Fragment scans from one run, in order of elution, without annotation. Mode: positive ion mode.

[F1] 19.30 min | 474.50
mass	INTENSITY
147.0687	0.22
221.1514	0.20
277.2149	0.21
341.0185	0.58
387.3254	0.61
388.3330	0.23
403.3234	0.27
405.3398	0.70
409.3061	0.24
411.3257	0.44
415.3202	0.23
417.3138	0.27
419.3179	0.40
423.3497	0.26
427.3201	0.62
429.0864	0.32
429.3362	0.58
430.3381	0.21
433.3292	0.35
437.3204	0.26
441.3506	0.25
443.3169	0.29
445.1249	0.26
445.3293	0.80
446.3378	0.29
447.3474	0.92
448.3492	0.21
449.3334	0.31
451.3404	0.25
453.3294	0.23
459.3087	0.35
461.3314	0.53
463.3367	1.00
464.3514	0.26
465.3481	0.54
467.3393	0.26

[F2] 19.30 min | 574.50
mass	INTENSITY
147.0802	0.06
205.0881	0.04
227.2018	0.07
279.1629	0.12
301.1432	0.76
302.1464	0.16
317.1175	1.00
318.1211	0.21
319.1129	0.14
403.1495	0.11
503.2605	0.09
517.3959	0.06
533.3913	0.06
535.3924	0.04
550.3725	0.05
550.6262	0.04
554.3578	0.04
557.2743	0.04
557.3921	0.06
559.3153	0.04
559.4023	0.05
559.4689	0.10
561.3178	0.09
561.4178	0.05
561.4908	0.04
562.3321	0.50
563.3347	0.22
564.3351	0.12
565.3528	0.20
566.3618	0.08
567.3579	0.05
569.3254	0.05
570.4363	0.08
571.3323	0.07
571.4326	0.04

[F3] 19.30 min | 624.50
mass	INTENSITY
184.0744	0.22
221.0864	0.22
227.2038	0.13
281.0504	0.16
341.3029	0.17
355.0713	0.56
356.0665	0.28
357.0683	0.13
562.3226	0.12
563.3161	0.14
575.2632	0.13
602.4106	0.17
603.3137	0.16
603.4236	0.15
605.3380	0.22
607.3626	0.26
609.3640	0.17
610.1838	1.00
610.4150	0.17
611.1838	0.64
612.1812	0.43
613.2007	0.56
614.2080	0.36
614.4539	0.23
615.3708	0.12
615.4382	0.22
616.1701	0.44
617.1740	0.14
617.4556	0.22
618.4106	0.28
619.3934	0.17
619.4796	0.27
620.4962	0.13
621.3781	0.14
621.4377	0.12
622.3024	0.19

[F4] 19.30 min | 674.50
mass	INTENSITY
165.0906	0.85
166.0920	0.14
184.0724	0.18
291.2655	0.12
341.0187	0.11
383.2024	0.17
399.1756	0.14
425.3392	0.26
429.0850	0.18
430.0968	0.08
431.0843	0.08
443.3512	0.84
444.3528	0.31
461.3632	1.00
462.3650	0.37
483.3410	0.19
543.1875	0.13
599.2513	0.30
600.2575	0.11
616.1764	0.11
619.3762	0.16
650.4362	0.09
652.4309	0.08
654.4221	0.97
655.3136	0.79
655.4249	0.49
656.3146	0.17
656.3842	0.15
657.3079	0.15
658.3010	0.08
659.3729	0.34
660.3850	0.25
661.3684	0.09
664.4493	0.11
665.4344	0.11
666.4537	0.08

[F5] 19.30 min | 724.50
mass	INTENSITY
184.0726	1.00
227.2039	0.13
308.0927	0.17
383.2043	0.19
562.3279	0.13
563.2704	0.18
692.4440	0.13
702.5054	0.27
703.2689	0.22
703.5746	0.18
705.4037	0.15
705.4974	0.20
706.3895	0.18
706.4989	0.29
707.4456	0.20
707.5789	0.12
708.3623	0.12
708.5445	0.15
710.4620	0.36
711.3763	0.13
713.3205	0.78
714.3212	0.19
715.3194	0.24
715.5054	0.15
717.3422	0.16
717.5507	0.28
718.5372	0.34
719.3837	0.26
720.4286	0.12
722.5154	0.20

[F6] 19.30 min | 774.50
mass	INTENSITY
184.0737	0.40
758.5700	1.00
759.5762	0.47
760.5834	0.29
761.5853	0.11

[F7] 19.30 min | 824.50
mass	INTENSITY
184.0743	0.52
284.3350	0.07
562.3245	0.17
564.4864	0.09
758.5755	0.10
789.5186	0.08
800.6197	0.07
801.5539	0.11
804.5298	0.18
805.4388	0.14
805.5804	0.12
806.4592	0.06
806.5659	0.64
807.5387	0.28
808.4225	0.08
808.5821	0.53
809.5934	0.30
809.6618	0.12
810.5903	1.00
811.6017	0.67
812.4394	0.08
812.6469	0.20
813.3652	0.10
813.5664	0.19
815.5790	0.07
816.4214	0.09
816.5369	0.08
817.3941	0.08
817.5817	0.12
818.5797	0.09
819.5627	0.08
820.5282	0.38
821.5399	0.31
822.5370	0.43

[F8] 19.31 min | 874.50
mass	INTENSITY
184.0755	0.20
284.3360	0.66
285.3345	0.25
544.5077	0.29
546.3493	0.22
562.3304	0.81
563.3401	0.32
586.5147	0.28
604.4862	0.25
715.4225	0.22
736.3695	0.22
750.4177	0.30
796.5338	0.66
850.6141	0.62
851.4385	0.30
851.5457	0.50
853.4328	0.24
854.5059	0.26
854.5649	1.00
855.5147	0.30
855.6071	0.56
856.5458	0.74
857.5151	0.28
858.5710	0.82
859.5447	0.72
860.5792	0.36
861.5922	0.22
862.4259	0.48
862.5997	0.28
864.5099	0.24
866.5403	0.22
869.5630	0.95
870.5403	0.44
871.5414	0.40
872.5590	0.32
874.4874	0.32

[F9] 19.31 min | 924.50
mass	INTENSITY
284.3366	0.14
502.3186	0.11
546.3510	0.14
562.3240	0.31
563.3363	0.15
658.4021	0.11
692.3919	0.12
694.4160	0.14
696.3625	0.10
754.2874	0.13
766.3000	0.14
768.3105	0.11
812.2998	0.21
822.2706	0.16
822.5379	0.13
824.2805	0.13
870.2662	0.18
900.5881	0.20
901.5207	0.13
902.9459	0.13
903.1072	0.13
903.5509	0.11
904.5616	0.17
905.4981	0.17
906.2505	0.17
906.6076	0.23
907.2820	0.24
908.2661	0.14
910.2540	0.17
914.0855	0.15
918.4700	0.12
919.5499	1.00
920.5345	0.53
921.5349	0.30
922.4959	0.17
922.5737	0.12

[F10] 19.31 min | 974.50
mass	INTENSITY
284.3317	0.16
546.3541	0.26
562.3358	0.37
563.3201	0.12
692.3994	0.14
694.3719	0.14
796.5373	0.26
952.6329	0.10
954.1564	0.30
955.7039	0.19
956.6035	0.15
956.7957	0.16
957.0901	0.16
957.6258	0.16
958.9947	0.13
959.5356	0.11
960.1654	0.15
960.3897	0.11
960.4835	0.14
961.5148	0.11
963.5721	1.00
964.5698	0.73
964.6484	0.11
965.5148	0.11
965.5803	0.65
966.5422	0.14
966.6148	0.19
969.4792	0.17
970.4203	0.11
971.5510	0.22
972.1530	0.13
972.3922	0.15

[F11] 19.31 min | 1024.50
mass	INTENSITY
112.8968	0.24
503.2679	0.36
546.3490	0.37
562.3275	1.00
563.3326	0.45
564.3017	0.25
799.5139	0.36
967.1559	0.22
1003.4037	0.30
1004.6171	0.25
1007.4861	0.45
1007.6100	0.91
1008.5939	0.56
1008.8201	0.25
1009.5468	0.23
1009.5858	0.35
1010.7363	0.40
1011.5535	0.25
1012.6147	0.91
1012.7214	0.30
1013.0677	0.25
1014.8702	0.30
1015.6945	0.25
1017.6617	0.69
1018.5364	0.30
1019.4966	0.45
1019.5657	0.23
1022.5665	0.25

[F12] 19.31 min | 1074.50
mass	INTENSITY
284.3273	0.36
546.3464	0.35
562.3205	0.73
563.3322	0.38
583.2385	0.21
796.5219	0.32
856.2620	0.19
1051.6233	0.28
1052.3977	0.66
1053.6952	0.31
1053.9561	1.00
1054.6257	0.14
1054.8541	0.24
1054.9371	0.61
1055.3054	0.65
1055.6638	0.21
1055.9155	0.35
1056.6322	0.17
1056.8618	0.31
1058.7311	0.28
1059.7285	0.14
1059.9534	0.37
1060.6731	0.39
1060.7493	0.17
1061.6510	0.24
1062.8569	0.35
1063.6052	0.21
1065.3076	0.14
1065.5221	0.23
1066.5710	0.31
1068.3335	0.18
1069.5802	0.35
1069.8389	0.21
1070.5964	0.14
1070.7814	0.32
1071.5552	0.14

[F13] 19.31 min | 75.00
mass	INTENSITY
53.0028	0.10
53.0390	0.04
55.0333	0.05
56.0492	0.06
59.0499	1.00
60.0510	0.08
60.0811	0.06
61.0296	0.08
69.0435	0.15
70.0659	0.04
72.0809	0.04

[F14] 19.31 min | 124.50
mass	INTENSITY
58.0647	0.09
59.0491	0.08
59.0721	0.04
65.0383	0.98
66.0420	0.07
80.0251	0.11
93.0338	0.29
118.0865	0.14
121.0298	1.00
122.0321	0.10
122.0971	0.04

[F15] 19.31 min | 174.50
mass	INTENSITY
65.0384	0.19
66.0418	0.06
93.0334	0.08
121.0280	0.24
122.0318	0.08
135.0935	0.04
149.0225	1.00
150.0251	0.29
158.1528	0.11

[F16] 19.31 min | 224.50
mass	INTENSITY
65.0383	0.05
121.0291	0.13
149.0235	1.00
150.0270	0.18
205.1583	0.07

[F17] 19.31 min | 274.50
mass	INTENSITY
57.0707	0.05
121.0292	0.09
149.0237	1.00
150.0269	0.40
151.0293	0.04
205.0873	0.10

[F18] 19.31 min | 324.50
mass	INTENSITY
59.0606	0.05
147.0813	0.09
149.0242	0.15
205.0892	0.06
279.1638	0.05
279.2350	0.06
301.1419	0.65
302.1468	0.14
304.2991	0.10
315.2041	0.06
317.1160	1.00
318.1189	0.25
319.1169	0.13
319.2281	0.04

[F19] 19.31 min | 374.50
mass	INTENSITY
111.0063	0.10
129.0179	0.73
133.0947	0.08
139.0005	0.12
149.0220	0.35
161.1316	0.09
163.0739	0.16
185.0811	1.00
186.0824	0.10
221.1535	0.10
223.0673	0.08
259.1525	0.63
260.1566	0.12
279.1570	0.08
281.0514	0.12
301.1422	0.10
305.2495	0.08
329.2442	0.18
331.2606	0.27
333.2719	0.08
335.2658	0.15
341.2366	0.08
347.2611	0.10
349.2755	0.20
355.0800	0.11
355.2848	0.28
356.0768	0.09
356.3857	0.27
357.2838	0.08
357.3873	0.10
358.2460	0.08
359.2578	0.11
361.2184	0.42
362.2243	0.14
365.2820	0.13
367.2856	0.10

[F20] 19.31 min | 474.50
mass	INTENSITY
147.0666	0.18
279.2311	0.20
291.2288	0.23
301.2182	0.20
331.2411	0.18
341.0201	0.48
342.0193	0.19
387.3243	0.58
403.3213	0.29
405.3367	0.62
409.3105	0.31
411.3242	0.39
413.3309	0.23
417.3086	0.22
419.3136	0.25
421.3306	0.22
427.3177	0.51
429.0903	0.33
429.3319	0.50
431.3293	0.21
433.3324	0.20
437.3270	0.28
443.3184	0.25
445.1200	0.35
445.3301	1.00
446.1212	0.22
446.3324	0.31
447.3424	0.76
448.3446	0.30
449.3410	0.27
450.3464	0.19
459.3120	0.32
461.3224	0.32
463.3399	0.98
464.3434	0.26
465.3531	0.43

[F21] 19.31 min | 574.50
mass	INTENSITY
147.0826	0.04
205.0853	0.05
279.1593	0.15
301.1422	0.77
302.1453	0.16
317.1155	1.00
318.1194	0.26
319.1147	0.12
403.1413	0.06
503.2535	0.07
550.6232	0.04
553.3939	0.05
555.3572	0.04
557.3803	0.05
559.2883	0.05
559.3927	0.04
559.4660	0.05
561.3245	0.07
561.4815	0.05
562.3275	0.35
563.3305	0.20
564.3256	0.10
565.3419	0.14
567.3589	0.06
570.4273	0.08
571.3380	0.05

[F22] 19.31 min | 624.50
mass	INTENSITY
184.0744	0.35
221.0855	0.24
281.0505	0.21
284.3316	0.17
341.3069	0.20
355.0669	0.71
356.0699	0.23
357.0708	0.18
562.3217	0.16
585.4094	0.15
602.4061	0.15
603.3450	0.18
603.4120	0.20
605.3419	0.25
607.3558	0.29
608.4066	0.21
609.3591	0.27
609.4697	0.18
610.1837	1.00
611.1823	0.65
612.1843	0.51
612.4739	0.16
613.1976	0.66
614.2026	0.29
614.4489	0.34
615.4373	0.49
616.1729	0.61
616.4246	0.23
617.1867	0.25
617.4179	0.26
618.3977	0.26
619.3923	0.18
619.4820	0.51
620.4279	0.38
621.4055	0.16
622.4180	0.18

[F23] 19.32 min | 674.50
mass	INTENSITY
165.0885	0.80
166.0938	0.09
184.0718	0.19
291.2640	0.12
383.2027	0.14
399.1778	0.13
425.3363	0.19
429.0837	0.17
443.3496	0.77
444.3537	0.31
461.3606	1.00
462.3654	0.33
483.3439	0.13
543.1845	0.13
562.3250	0.09
599.2458	0.22
616.1859	0.10
637.3969	0.10
651.4092	0.11
653.3799	0.09
654.4238	0.94
655.3120	0.52
655.4218	0.38
656.3258	0.31
656.4424	0.13
657.2879	0.14
657.4260	0.10
658.4743	0.10
659.3784	0.41
660.3859	0.15
661.4062	0.13
663.4115	0.18
664.4507	0.13
666.4244	0.09
667.4283	0.10
672.4232	0.12

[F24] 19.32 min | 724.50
mass	INTENSITY
184.0747	1.00
227.2019	0.15
383.2088	0.19
562.3340	0.18
655.1629	0.14
700.4006	0.17
701.4003	0.14
703.5751	0.19
704.5740	0.24
705.4825	0.14
706.3644	0.14
706.5286	0.14
707.5144	0.13
708.4762	0.29
709.4170	0.34
709.5020	0.22
711.3601	0.13
711.4718	0.24
712.4133	0.15
713.3072	0.55
714.2977	0.27
715.3005	0.25
716.4304	0.13
716.5369	0.21
717.5318	0.21
718.3529	0.27
718.5581	0.30
719.4160	0.24
719.5640	0.17
721.3748	0.22
722.5109	0.50

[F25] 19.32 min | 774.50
mass	INTENSITY
184.0741	0.38
185.0758	0.06
758.5684	1.00
759.5726	0.49
760.5818	0.33
761.5847	0.12
766.5567	0.05

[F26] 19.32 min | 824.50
mass	INTENSITY
184.0739	0.62
284.3262	0.08
383.2061	0.09
535.3534	0.07
562.3354	0.13
685.5751	0.07
796.6135	0.08
801.4510	0.09
801.5437	0.09
803.5120	0.07
804.5515	0.13
804.5945	0.06
805.5218	0.14
806.5690	0.63
807.5707	0.39
808.4728	0.13
808.5803	0.82
809.4716	0.10
809.5801	0.29
810.5947	1.00
811.4997	0.17
811.5837	0.65
812.5989	0.33
813.5259	0.07
813.6291	0.08
814.5304	0.19
815.3745	0.08
815.6428	0.06
816.5477	0.20
817.4808	0.07
819.4846	0.08
820.5344	0.25
821.5350	0.11
821.6254	0.11
822.5251	0.30

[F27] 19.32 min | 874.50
mass	INTENSITY
284.3278	0.51
285.3309	0.25
517.2736	0.18
562.3174	0.34
615.5243	0.18
616.1812	0.37
660.4342	0.25
796.5129	0.15
837.5219	0.17
850.6558	0.18
851.5767	0.28
852.4931	0.35
853.3983	0.16
853.4753	0.25
854.4743	0.30
854.5803	1.00
855.5289	0.18
855.5869	0.62
856.5093	0.32
857.5693	0.28
859.6048	0.27
860.5366	0.24
861.4542	0.19
862.5255	0.27
864.3005	0.19
864.5533	0.19
865.4023	0.15
865.4990	0.26
868.6136	0.15
869.2999	0.15
869.4105	0.36
869.5506	0.51
870.5567	0.23
871.4534	0.23
872.4443	0.17
872.4917	0.18

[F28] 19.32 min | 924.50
mass	INTENSITY
284.3286	0.18
547.3364	0.12
562.3297	0.24
627.5216	0.12
632.4212	0.20
676.4319	0.15
680.3840	0.13
694.3851	0.17
696.3855	0.13
752.3270	0.14
768.3286	0.14
796.5187	0.19
797.5403	0.14
826.2805	0.14
893.5456	0.15
900.6071	0.22
901.5751	0.21
904.5717	0.19
906.2480	0.17
907.2540	0.13
907.5369	0.43
907.8837	0.14
908.2791	0.15
909.4247	0.13
909.5088	0.15
915.4950	0.15
916.2301	0.15
918.0331	0.17
919.5369	1.00
920.2203	0.17
920.5484	0.63
921.5274	0.55
922.0043	0.15
922.5349	0.30
922.5822	0.17
922.7150	0.12

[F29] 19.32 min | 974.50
mass	INTENSITY
284.3345	0.10
541.2603	0.11
546.3574	0.16
547.3397	0.12
562.3211	0.48
563.3408	0.13
618.4323	0.23
637.2104	0.15
676.3910	0.12
692.3956	0.10
751.2540	0.13
898.2672	0.16
912.1865	0.12
916.1831	0.12
951.5067	0.19
954.4514	0.16
954.6041	0.16
958.5482	0.24
959.4534	0.19
960.1544	0.33
962.1674	0.12
962.5633	0.14
963.5695	1.00
964.5586	0.61
964.8721	0.19
965.2713	0.21
965.5806	0.59
965.6531	0.19
966.5753	0.28
968.6703	0.12
970.4924	0.37
971.6262	0.12

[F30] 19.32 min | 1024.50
mass	INTENSITY
112.8946	0.17
524.3629	0.18
546.3490	0.49
547.3528	0.18
548.3743	0.15
562.3268	1.00
564.3232	0.16
796.5259	0.16
797.5504	0.17
928.1737	0.17
1000.6748	0.17
1002.4243	0.31
1003.6136	0.18
1005.5931	0.17
1006.4890	0.26
1007.5778	0.60
1008.6029	0.42
1009.4697	0.26
1009.5771	0.21
1010.1931	0.14
1010.5522	0.21
1010.6526	0.16
1011.5188	0.30
1011.6644	0.21
1012.8127	0.19
1013.6522	0.14
1014.5516	0.18
1014.5876	0.14
1016.5723	0.28
1017.6647	0.28
1018.3336	0.18
1019.6139	0.32
1020.4573	0.28
1020.6558	0.21
1020.8724	0.21
1022.6490	0.14

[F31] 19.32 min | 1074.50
mass	INTENSITY
284.3317	0.35
285.3361	0.09
322.7131	0.09
546.3539	0.13
562.3271	0.25
563.3669	0.08
796.5303	0.13
944.1696	0.09
1050.7188	0.09
1051.5759	0.14
1052.6039	0.09
1053.5571	0.23
1053.9349	1.00
1054.1018	0.16
1054.6500	0.09
1054.9375	0.60
1054.9994	0.12
1055.4619	0.14
1055.9760	0.16
1056.8002	0.09
1056.9719	0.17
1057.4954	0.27
1058.7128	0.18
1061.5892	0.18
1061.9948	0.10
1064.5952	0.16
1064.7085	0.11
1066.6771	0.11
1067.9684	0.10
1069.2107	0.09
1069.5986	0.09
1070.5687	0.09
1071.6688	0.11
1072.5195	0.09
1072.6490	0.11

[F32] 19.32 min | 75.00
mass	INTENSITY
53.0025	0.13
53.0381	0.04
57.0582	0.05
58.0287	0.06
59.0501	1.00
60.0449	0.06
60.0775	0.07
65.0404	0.06
69.0444	0.14
70.0622	0.05
72.0464	0.05

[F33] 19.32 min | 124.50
mass	INTENSITY
58.0647	0.09
59.0481	0.11
65.0372	0.98
66.0407	0.09
80.0250	0.14
93.0324	0.27
118.0839	0.16
121.0274	1.00
122.0289	0.09
122.0927	0.05

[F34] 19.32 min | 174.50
mass	INTENSITY
65.0396	0.19
66.0430	0.06
93.0341	0.04
121.0287	0.24
122.0315	0.08
149.0247	1.00
150.0277	0.28
158.1547	0.12

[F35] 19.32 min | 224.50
mass	INTENSITY
65.0395	0.05
121.0296	0.17
149.0244	1.00
150.0271	0.16
205.1601	0.08

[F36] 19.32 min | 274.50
mass	INTENSITY
57.0707	0.06
121.0288	0.09
149.0237	1.00
150.0268	0.44
151.0292	0.04
205.0868	0.11

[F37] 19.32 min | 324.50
mass	INTENSITY
91.0525	0.04
147.0785	0.07
149.0224	0.19
199.1684	0.04
279.2299	0.05
301.1410	0.73
302.1443	0.15
304.2975	0.08
317.1147	1.00
318.1198	0.32
319.1133	0.16

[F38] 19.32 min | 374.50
mass	INTENSITY
111.0075	0.15
129.0177	0.69
133.1028	0.08
139.0031	0.11
148.0615	0.13
149.0237	0.37
161.1332	0.08
163.0728	0.17
167.0335	0.10
185.0804	1.00
186.0875	0.09
221.1541	0.14
241.1790	0.10
259.1522	0.55
260.1573	0.10
299.1647	0.11
305.2462	0.11
317.2446	0.09
323.2623	0.09
329.2439	0.16
331.2610	0.34
335.2559	0.08
341.2567	0.10
347.2536	0.14
349.2681	0.20
350.2932	0.10
355.0704	0.12
355.2777	0.30
356.3862	0.24
357.2906	0.10
359.2657	0.13
361.2216	0.39
362.2301	0.08
365.2693	0.15
367.2825	0.09
371.0934	0.11

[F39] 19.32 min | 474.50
mass	INTENSITY
277.2201	0.15
279.2304	0.14
295.2290	0.25
303.2360	0.15
331.2431	0.14
341.0200	0.40
387.3281	0.49
401.3119	0.32
403.3250	0.24
405.3353	0.44
409.3142	0.27
411.3285	0.26
415.3253	0.15
417.3194	0.21
419.3172	0.24
423.3488	0.16
427.3201	0.42
429.0866	0.20
429.3370	0.40
437.3353	0.28
443.3220	0.22
445.1209	0.25
445.3333	1.00
446.3356	0.27
447.3453	0.64
448.3524	0.21
449.3639	0.17
451.3235	0.25
455.3519	0.15
457.2838	0.17
459.3055	0.27
461.3269	0.54
463.3417	0.95
464.3429	0.39
465.3547	0.48
467.3529	0.15

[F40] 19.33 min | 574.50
mass	INTENSITY
149.0243	0.05
205.0838	0.05
279.1578	0.16
301.1402	0.67
302.1431	0.16
317.1134	1.00
318.1149	0.36
319.1103	0.12
403.1434	0.08
503.2532	0.04
551.3826	0.05
553.3962	0.04
557.3806	0.05
561.4802	0.05
562.3198	0.23
563.3250	0.15
564.3307	0.06
565.3434	0.13
567.2936	0.04
570.4114	0.07
571.3481	0.04

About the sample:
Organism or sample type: Homo sapiens
Instrument: TripleTOF 5600+
Material: serum
Clinical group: NASH without carcinoma
Method: SWATH positive mode
Study: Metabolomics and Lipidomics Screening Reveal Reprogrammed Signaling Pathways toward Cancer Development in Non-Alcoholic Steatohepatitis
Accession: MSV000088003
